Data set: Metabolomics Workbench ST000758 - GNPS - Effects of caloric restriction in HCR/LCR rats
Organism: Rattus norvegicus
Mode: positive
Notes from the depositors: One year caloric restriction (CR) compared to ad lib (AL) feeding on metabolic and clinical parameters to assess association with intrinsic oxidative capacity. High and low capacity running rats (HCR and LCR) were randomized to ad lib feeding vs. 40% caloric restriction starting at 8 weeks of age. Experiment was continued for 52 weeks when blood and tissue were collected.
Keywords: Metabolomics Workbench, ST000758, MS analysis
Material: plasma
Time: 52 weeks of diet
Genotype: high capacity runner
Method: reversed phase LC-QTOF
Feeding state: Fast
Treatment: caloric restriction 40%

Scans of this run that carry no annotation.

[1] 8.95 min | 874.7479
857.5258 22
839.7085 999
821.7023 81
787.6033 58
770.5844 23
597.5166 22
597.4870 106
583.4736 22
561.4842 90
559.4750 62
523.4500 42
369.3526 54
299.2592 21
261.2209 28

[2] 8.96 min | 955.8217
938.7550 249
937.6950 168
920.7401 999
902.7228 261
664.5012 187
656.4933 130
638.4845 190
604.5256 213
603.5350 252
602.5233 406
601.5214 144
578.5184 726
577.5162 366
575.5107 142

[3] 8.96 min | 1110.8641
1110.8728 999
1093.7360 111
1093.6831 86
1019.6266 95
720.5923 823
719.5852 103
703.5627 537
701.5574 89
685.5687 88
391.2828 300
370.3528 261
369.3500 982
335.2197 188
333.1996 135

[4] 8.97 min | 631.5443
631.5435 508
373.0986 27
370.3421 27
369.3515 999
367.3334 51
293.2144 120
273.2527 35
263.2002 68
259.2389 23
247.2467 22
243.2103 48
233.2279 62
161.1295 40
147.1154 34

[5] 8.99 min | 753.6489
753.6466 999
736.6215 32
718.5738 64
712.3764 358
704.5726 22
686.5672 61
686.5483 31
632.6391 43
398.3862 34
370.3562 194
369.3492 180
204.1811 19
102.1290 42
59.0629 43

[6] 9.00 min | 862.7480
862.7466 465
827.7103 999
809.6970 55
599.4995 93
573.4857 127
571.4652 210
549.4860 212
545.4509 56
317.2455 21
261.2188 82
243.2113 21

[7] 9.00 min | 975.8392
975.8311 999
972.7712 7
972.6961 6
940.7787 14
940.7239 6
915.5660 8
606.5491 6
370.3558 11
369.3559 17
367.3334 5
89.1170 6
88.1130 52

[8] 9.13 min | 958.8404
958.8282 999
941.7328 55
923.7579 51
905.7568 15
667.5193 21
641.5173 15
631.5656 13
629.5460 13
605.5477 17
604.5377 14
603.5284 16
577.5178 29
369.3517 116
88.1134 64

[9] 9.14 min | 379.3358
379.3348 999
295.2394 127
276.9282 74
275.0085 221
260.9220 96
258.9638 211
225.1604 89
214.9533 479
163.1512 57
159.1207 234
157.1030 181
149.0247 259
145.1021 71
95.0874 130

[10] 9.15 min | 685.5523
685.5516 999
468.4135 25
467.4040 20
440.3805 19
372.3573 12
371.3557 30
370.3554 27
369.3500 387
368.3396 12
317.2110 175
299.2013 19
287.2730 12
161.1328 16
147.1178 15

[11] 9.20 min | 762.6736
762.6657 999
760.3423 12
760.1555 24
745.7314 14
745.5223 11
735.4940 12
680.6127 29
577.5036 40
576.5245 13
369.3506 84
185.0698 11
184.0736 176
102.1295 31
74.0981 133

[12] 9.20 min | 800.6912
800.6827 999
783.6348 94
783.5174 29
782.6978 56
740.6424 42
499.4078 52
415.2829 32
393.2871 84
392.2857 49
391.2817 69
369.3578 91
167.0364 33
150.0280 32
88.1138 192

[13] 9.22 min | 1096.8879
1096.8862 227
706.6118 362
688.6060 33
671.5752 492
391.2839 98
369.3523 999
367.3363 95
303.2323 86

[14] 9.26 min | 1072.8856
1072.8770 454
682.6083 299
664.5886 26
647.5728 404
415.2047 24
391.2820 315
369.3501 999
367.3334 526
279.2303 41
279.1600 20
149.0217 45

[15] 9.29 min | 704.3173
687.5698 465
370.3551 39
369.3515 999
319.2276 332
301.2179 40
243.2119 25
161.1328 28
147.1171 27

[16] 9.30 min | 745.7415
745.7390 999
384.3699 19
88.1139 774
59.0642 19

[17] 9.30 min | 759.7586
759.7542 745
699.5727 52
672.5882 24
640.6244 26
369.3518 37
184.0732 243
102.1286 999
100.1121 20

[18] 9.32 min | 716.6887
716.6921 999
714.4714 9
699.5618 70
383.3665 45
381.3464 46
370.3508 25
369.3543 39
319.2271 40
317.2105 19
247.2516 11
243.2049 9
203.1815 9
88.1152 13
59.0631 268

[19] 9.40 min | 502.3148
502.3158 999
485.3667 26
485.3525 174
467.4099 115
369.3539 205
359.2050 56
313.2859 63
291.2330 111
203.1825 25
177.1312 32
133.0928 46
119.0877 26
88.1137 351

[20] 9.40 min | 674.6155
639.6223 428
372.3699 131
371.3669 93
370.3542 999
369.3511 660
368.3408 94
367.3336 56
359.3468 52
306.2511 87
305.2483 129
304.2360 210
303.2309 246
149.1316 52
147.1168 51

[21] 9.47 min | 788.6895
788.6884 999
771.6440 13
687.5418 6
603.5452 8
575.5029 15
515.4117 20
491.4103 18
489.3886 11
370.3477 6
369.3619 6
184.0745 23
102.1289 225
88.1131 8

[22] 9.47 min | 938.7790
938.7720 999
921.7487 330
903.7423 417
665.5101 96
647.5080 66
641.5113 41
639.4942 43
621.4904 37
617.5163 33
603.5461 31
577.5176 532
575.5048 36
309.2226 44
291.2083 18

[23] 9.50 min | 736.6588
736.6561 999
719.5971 16
719.5754 20
701.6125 207
680.5742 15
399.3882 287
398.3855 420
397.3810 168
396.3695 16
369.3527 77
304.2328 20
303.2338 29
161.1320 14
74.0986 67

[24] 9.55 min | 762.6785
760.2149 63
760.1435 43
745.5468 63
744.6621 45
577.5145 178
506.4956 41
489.3946 88
397.3848 249
370.3593 50
369.3503 361
295.2252 107
184.0735 999
100.1125 345
88.1133 58

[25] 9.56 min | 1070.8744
1070.8650 304
680.5917 121
663.5680 999
369.3507 526
295.2262 383
277.2162 68

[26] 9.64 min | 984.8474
984.8375 999
967.8244 19
967.7421 233
949.7649 12
924.5654 14
659.4911 12
658.5101 14
633.5827 11
506.1042 22
505.0965 21
433.0781 11
431.0888 13
369.3492 34
88.1127 16

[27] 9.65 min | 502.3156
502.3163 999
500.7261 24
369.3482 197
119.0818 17
102.1337 43
88.1142 539
88.0761 15

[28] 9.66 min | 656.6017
656.5944 999
639.5694 119
621.6140 139
591.3823 130
439.3815 109
383.3301 963
369.3505 672
367.3361 69
365.3206 408
325.2931 68
313.2740 58
309.0401 83
271.2152 76
257.1869 49

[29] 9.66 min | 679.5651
679.5679 240
662.6951 25
623.5045 999
567.4396 396
511.3791 218
385.3736 41
384.3707 43
369.3526 32
353.2122 406
311.2055 28
297.1495 459
255.1376 146
241.0856 430
199.0756 242

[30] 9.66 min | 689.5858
689.5814 999
371.3602 25
370.3561 39
369.3523 549
368.3404 45
367.3347 50
321.2426 194
319.2253 43
305.2423 19
303.2280 28
215.1806 18
205.1600 28
189.1654 14
149.1322 15

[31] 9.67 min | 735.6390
735.6339 999
679.5659 250
672.5805 63
623.5039 586
567.4406 175
511.3792 63
370.3544 210
369.3506 159
353.2127 197
297.1485 210
255.1367 64
241.0857 171
199.0744 63
59.0633 44

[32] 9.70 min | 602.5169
602.5200 999
212.1497 29
88.1125 452

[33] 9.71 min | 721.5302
721.5267 598
719.2827 20
704.6045 25
686.5681 25
685.5492 999
580.5294 76
383.3608 24
371.3595 22
370.3562 47
369.3536 89
317.2090 163
59.0628 183

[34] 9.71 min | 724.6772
689.6913 62
689.6453 999
688.5761 83
686.5571 493
425.4040 105
403.3570 55
397.3896 132
385.3588 75
370.3564 97
369.3734 60
369.3534 203
367.3336 91
339.2873 65
59.0640 126

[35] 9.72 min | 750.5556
750.5548 999
748.2201 42
733.6059 160
715.6880 80
715.6552 291
677.5460 103
527.4438 145
471.3853 33
451.4133 45
371.3625 92
370.3530 84
369.3513 110
88.1135 807
59.0627 171

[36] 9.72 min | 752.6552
735.6160 99
679.5610 413
623.4998 999
567.4386 341
511.3779 161
509.4550 137
507.4403 102
493.4270 88
481.4279 112
369.3496 91
353.2093 293
297.1483 218
241.0878 235
88.1138 349

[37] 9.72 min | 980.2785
980.2734 999
963.7202 838
962.8127 39
926.7770 17
655.4953 120
503.1078 95
429.0916 100
415.0327 27
369.3499 20
355.0696 83
291.2332 78
281.0514 51
221.0839 24

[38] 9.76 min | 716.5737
716.5760 803
699.5461 22
670.5576 294
398.3861 112
397.3802 75
369.3497 999
320.2254 22
302.2261 20
301.2175 27
273.2575 21
257.2219 24
243.2126 23
161.1326 34
147.1167 28

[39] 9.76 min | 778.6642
776.1804 56
761.6274 249
743.6188 713
731.5854 57
535.4728 114
521.4554 78
519.4390 55
507.4411 217
505.4188 59
491.3382 116
473.3280 124
237.0435 60
221.0455 96
88.1136 999

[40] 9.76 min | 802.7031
802.6954 999
784.7621 19
784.5851 84
767.6456 25
742.5099 19
577.5068 27
548.5346 27
546.5093 37
520.5121 129
518.4981 69
264.2709 37
219.1764 34
184.0727 39
88.1130 87

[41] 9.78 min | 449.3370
449.3407 999
59.0845 21
59.0629 692

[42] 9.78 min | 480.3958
480.3972 639
463.3893 44
463.3740 73
463.3605 73
463.1418 59
445.3707 100
399.3588 41
393.3030 40
355.0735 51
297.0837 70
207.0339 39
90.1186 61
89.1171 322
88.1137 999

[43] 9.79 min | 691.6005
691.5967 580
397.3824 999
370.3554 25
369.3492 60
323.2587 35
299.2745 26
295.2279 285
277.2161 127
257.2276 29
203.1829 28
179.1406 27
161.1343 27
147.1176 28

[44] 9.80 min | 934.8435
934.8541 590
917.7300 26
916.8444 999
899.8182 63
899.7864 23
632.6365 600
615.4971 23
614.6204 256
549.4630 40
371.3463 27
370.3564 51
369.3509 211
264.2675 132

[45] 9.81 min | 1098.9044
1081.8043 332
915.8369 204
708.6211 657
708.6024 179
707.6137 689
706.6117 268
691.6503 221
691.5986 999
397.3780 460
371.3586 386
370.3568 996
369.3500 764
321.2431 181
295.2256 447

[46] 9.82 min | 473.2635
473.2654 999
456.2718 86
413.2685 346
59.0762 35
59.0633 229

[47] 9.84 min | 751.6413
749.2648 33
734.6218 39
369.3520 40
89.1167 119
88.1136 999
59.0627 37

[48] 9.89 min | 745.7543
745.7523 999
709.5843 53
709.5474 401
687.5812 93
489.3641 17
398.3907 24
398.3784 59
397.3806 39
377.2621 107
377.2243 23
369.3492 112
357.2884 30
341.2083 66
88.1129 229

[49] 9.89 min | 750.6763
750.6702 999
748.2591 6
733.6986 18
715.7268 21
715.6931 20
697.6912 6
673.5895 11
530.4520 5
397.3752 9
369.3477 23
343.1516 8
163.0778 11
88.1135 231
59.0625 10

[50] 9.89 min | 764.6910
764.6898 999
747.7268 10
746.7449 13
729.7753 13
729.6680 43
579.5380 99
579.5150 34
493.4094 11
369.3517 55
336.1882 13
184.0735 18
102.1283 155
100.1143 30
88.1133 14

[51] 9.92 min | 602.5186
585.5562 126
567.2928 124
369.3534 200
195.1237 24
88.1136 999

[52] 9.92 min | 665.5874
665.5804 396
648.6841 73
648.5638 37
371.3502 52
370.3550 110
369.3507 999
367.3300 67
297.2404 120
295.2209 43
279.2322 29
277.2243 30
243.2024 28
161.1345 48
147.1161 66

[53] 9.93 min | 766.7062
766.6973 999
748.6645 48
581.5295 12
551.5000 34
549.4931 33
523.4754 33
521.4545 49
507.4440 21
495.4463 34
493.4216 55
467.4096 10
369.3509 20
102.1291 208
88.1143 9

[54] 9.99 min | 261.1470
208.1428 171
201.0772 168
178.0072 263
177.0434 158
159.9944 100
159.0308 349
158.9967 423
141.0380 422
141.0055 70
140.0012 187
117.9841 86
99.9816 434
98.9759 999
71.9548 101

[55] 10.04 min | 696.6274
696.6194 999
679.6641 53
679.6011 70
679.5740 136
647.5760 91
581.5388 340
399.3584 119
383.3668 769
381.3537 125
369.3537 639
301.2842 80
297.2412 50
279.2266 48
175.1487 45

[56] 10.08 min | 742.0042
742.0026 999
739.6259 21
689.9279 8
659.9319 144
577.8955 7
577.8521 206
576.8458 34
371.3596 14
370.3500 7
369.3448 15
351.3465 13
350.3573 16
313.2701 5

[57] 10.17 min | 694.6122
694.6122 999
677.5875 337
579.5332 769
485.3977 77
471.3870 38
457.3644 96
417.3382 57
265.2514 47
219.1413 45
205.1953 36
205.1201 33
191.1801 44
153.0904 64
135.0824 35

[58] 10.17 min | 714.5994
714.5956 790
551.5170 24
551.4806 83
413.3403 31
369.3515 999
367.3268 48
273.2561 33
259.2434 32
161.1319 38
149.1331 31
147.1176 37

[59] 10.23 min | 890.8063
890.8122 999
887.9498 49
873.7753 48
647.5608 55
586.5994 73
579.5252 79
577.5184 68
522.3679 188
521.3596 52
370.3524 297
369.3502 490
264.2701 48
215.1798 48
88.1113 50

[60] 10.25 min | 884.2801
884.2795 999
877.7206 172
866.8264 19
613.8929 40
612.8836 88
611.8755 137
610.8768 18
599.5024 23
597.5025 24
581.8337 102
580.8254 236
579.8210 231
578.8118 36
563.5009 26

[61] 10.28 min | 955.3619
955.3679 999
911.7131 107
899.7247 27
740.2577 97
601.5093 131
577.5132 43
576.4995 85
575.4962 149
369.3446 51
313.1755 47
100.1112 138
88.1138 140
83.0889 24
59.0619 27

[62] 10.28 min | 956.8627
956.8547 999
953.7559 5
939.8347 6
939.7587 248
939.6807 6
936.7299 10
655.4982 14
652.5920 8
631.5304 24
369.3561 18
347.2599 11
291.2321 20
219.1738 6
102.1288 209

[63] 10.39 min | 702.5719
702.5709 741
685.5486 941
685.4202 24
369.3507 999
367.3318 60
355.0692 39
287.2676 24
259.2435 26
257.2291 31
243.2088 43
229.1985 30
161.1308 59
147.1158 42
123.1181 23

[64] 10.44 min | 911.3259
908.3748 32
613.8906 81
612.8843 197
611.8770 424
610.8704 525
609.8625 737
608.8578 870
607.8525 999
606.8459 808
605.8392 54

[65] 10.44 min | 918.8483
918.8441 24
615.8961 38
614.8932 403
613.8879 999
612.8842 134

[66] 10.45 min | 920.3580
920.3524 999
917.4017 18
616.9013 50
615.8962 718
614.8939 686
613.8915 338
612.8854 27

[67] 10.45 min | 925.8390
908.7739 958
890.7581 113
652.5375 606
651.5342 229
628.5400 214
626.5184 556
625.5182 228
624.5054 192
606.5535 102
604.5378 999
603.5338 606
578.5206 593
577.5184 413
313.2558 98

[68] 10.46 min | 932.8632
932.8573 999
914.8657 24
914.7504 16
897.8691 24
897.7281 12
897.5992 16
601.5089 10
369.3539 10
369.3413 23
219.1758 18
163.1159 13
102.1289 223
88.1160 28
74.0975 11

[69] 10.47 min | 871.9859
853.8643 275
753.5769 689
615.4754 934
599.4968 615
577.5236 754
369.3551 999
184.0762 341

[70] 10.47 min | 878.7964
878.7955 999
861.7674 50
843.7606 7
605.5292 91
604.5235 125
603.5242 86
602.5246 30
581.5276 58
580.5283 104
579.5184 133
578.5134 154
577.5092 104
576.5013 28
264.2412 7

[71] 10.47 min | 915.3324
915.3281 999
912.3854 29
614.8913 41
613.8895 267
612.8836 592
611.8769 785
610.8707 757
609.8660 115

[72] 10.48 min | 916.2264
913.3920 41
614.8950 94
613.8903 556
612.8837 922
611.8772 999
610.8726 210

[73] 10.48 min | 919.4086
916.3983 50
615.9017 217
614.8925 999
613.8891 803
612.8863 147

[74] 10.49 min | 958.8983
955.8135 35
941.7726 45
654.6216 47
621.6221 33
369.3506 34
102.1287 999
60.0831 34
59.0629 206

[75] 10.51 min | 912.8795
895.7720 74
894.8600 432
632.6345 54
630.6113 62
614.6211 90
613.8893 143
612.8809 358
611.8788 568
610.8712 807
609.8665 999
608.8587 902
607.8552 188
591.5344 179
264.2699 59

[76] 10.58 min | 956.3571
956.3569 941
939.7713 999
938.8765 81
905.7739 259
905.7449 70
850.7697 154
829.6219 38
634.6227 67
633.6169 33
578.5283 64
370.2635 127
369.3473 219
291.2266 45
59.0607 42

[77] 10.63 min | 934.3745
934.3783 999
880.7423 8
645.9525 12
630.9222 38
629.9200 421
628.9136 37
614.8969 29
613.8924 230
612.8790 26
597.8656 13
102.1283 64

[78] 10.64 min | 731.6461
731.6398 999
713.7628 148
671.6956 32
385.3636 12
369.3559 12
365.3295 23
184.0725 17
59.0632 276

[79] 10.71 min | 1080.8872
1045.9088 54
1045.8525 23
690.6198 143
408.3107 49
391.2842 999
369.3513 183
279.1607 53
261.1510 29
184.0745 45
167.0330 29
149.0229 90
113.1345 25

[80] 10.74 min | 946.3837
946.3812 999
910.7634 25
644.9380 25
643.9348 58
643.9120 59
642.9224 227
641.9211 278
612.8926 36
611.8889 26
611.8697 61
610.8674 61
609.8732 55
369.3502 60
88.1129 36

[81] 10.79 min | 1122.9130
1122.9009 999
1105.8790 8
1031.8048 15
975.7375 8
663.5699 29
453.3356 13
426.3120 54
370.2503 117
369.3515 339
369.2431 38
313.1801 58
295.2290 18
277.2151 10
257.1172 24

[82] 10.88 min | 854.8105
854.8036 999
837.5968 8
819.6564 12
735.5674 8
584.5438 20
581.5416 222
580.5397 162
579.5323 51
553.5094 99
552.5062 126
551.5061 51
533.5268 10
525.4589 7
370.3492 8

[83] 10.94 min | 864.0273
846.7849 277
828.8738 91
762.5984 58
604.5393 256
603.5368 136
590.5644 194
589.5626 107
566.5640 300
565.5616 253
564.5426 999
563.5403 516
562.5336 191
561.5255 75
536.5070 84

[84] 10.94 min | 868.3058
581.5397 213
580.5355 999
579.5325 644

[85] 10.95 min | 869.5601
582.5427 701
581.5402 999
580.5366 618
579.5330 150

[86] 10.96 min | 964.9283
964.9254 999
947.8871 146
947.8145 44
929.7154 22
682.6581 25
656.4982 30
655.4949 24
580.5347 59
579.5316 32
370.3616 27
369.3474 38
291.2311 66
116.1440 626
102.1287 30

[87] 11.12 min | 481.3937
464.4633 194
464.3714 145
428.3547 140
377.2373 175
373.9755 130
355.2858 85
319.0056 201
256.9912 108
207.0600 129
132.1407 129
102.1333 114
90.1213 149
89.1168 711
88.1129 999

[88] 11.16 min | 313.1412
295.2299 44
222.1182 38
205.0848 399
149.0236 999
91.0561 672

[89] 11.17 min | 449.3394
449.3343 862
389.0735 143
386.3446 285
102.1302 183
59.0629 999

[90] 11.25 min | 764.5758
764.5745 999
747.7921 42
747.6024 13
747.5262 31
729.7783 34
729.7532 24
579.5291 124
575.4975 6
507.4346 6
184.0706 16
102.1278 139
88.1150 19

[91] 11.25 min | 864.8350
864.8352 999
847.8082 303
829.8380 30
763.6220 34
619.6042 53
605.5555 115
593.5813 148
591.5693 999
579.5361 24
577.5181 147
565.5527 884
563.5405 341
549.4787 63
537.5195 94
